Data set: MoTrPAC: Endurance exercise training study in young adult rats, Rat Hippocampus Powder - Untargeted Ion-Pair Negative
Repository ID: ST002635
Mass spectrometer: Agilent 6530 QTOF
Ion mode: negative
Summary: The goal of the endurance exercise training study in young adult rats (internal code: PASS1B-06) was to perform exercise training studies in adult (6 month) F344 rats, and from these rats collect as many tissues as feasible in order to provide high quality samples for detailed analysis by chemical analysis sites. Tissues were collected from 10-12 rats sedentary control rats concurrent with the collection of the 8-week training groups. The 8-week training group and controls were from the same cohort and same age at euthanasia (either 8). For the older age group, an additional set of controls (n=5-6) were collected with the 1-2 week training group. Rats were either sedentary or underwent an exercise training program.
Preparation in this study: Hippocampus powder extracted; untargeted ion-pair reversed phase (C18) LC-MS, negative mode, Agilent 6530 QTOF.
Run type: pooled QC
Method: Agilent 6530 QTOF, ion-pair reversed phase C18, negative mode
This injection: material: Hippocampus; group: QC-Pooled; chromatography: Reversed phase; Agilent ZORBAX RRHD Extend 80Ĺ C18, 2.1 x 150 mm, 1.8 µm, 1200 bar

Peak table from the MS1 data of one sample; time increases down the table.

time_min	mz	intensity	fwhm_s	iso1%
8.54	124.312	1.3e3	5	-
8.54	125.941	1.3e3	7	-
8.54	96.968	1.1e3	6	-
8.54	125.303	1.1e3	5	-
8.54	466.013	1.1e3	16	-
8.54	51.375	9.6e2	5	-
8.54	75.137	9.3e2	6	-
8.56	504.046	3.7e3	13	-
8.56	730.120	3.1e3	12	-
8.56	310.927	2.5e3	8	-
8.56	81.872	1.7e3	4	-
8.56	63.400	1.6e3	7	-
8.56	62.015	1.6e3	8	-
8.56	102.108	1.4e3	7	-
8.56	91.700	1.3e3	6	-
8.56	103.675	1.2e3	7	-
8.56	61.964	1.1e3	6	-
8.56	64.746	1.1e3	8	-
8.56	472.083	9.9e2	11	-
8.56	923.137	9.7e2	8	-
8.56	83.125	9.6e2	6	-
8.56	126.685	9.5e2	4	-
8.56	76.127	9.4e2	5	-
8.58	1070.153	3.5e3	10	84
8.58	793.046	3.3e3	11	-
8.58	1059.654	2.5e3	9	-
8.58	889.134	2.5e3	10	-
8.58	896.618	2.5e3	9	60
8.58	581.115	2.4e3	6	-
8.58	63.616	1.8e3	7	-
8.58	65.396	1.6e3	7	-
8.58	62.175	1.6e3	9	-
8.58	63.535	1.6e3	5	-
8.58	81.933	1.3e3	6	-
8.58	905.124	1.3e3	8	-
8.58	63.373	1.3e3	7	-
8.58	795.064	1.1e3	15	-
8.58	1076.182	1.0e3	9	-
8.59	1160.138	3.2e3	12	39
8.59	576.075	3.1e3	11	-
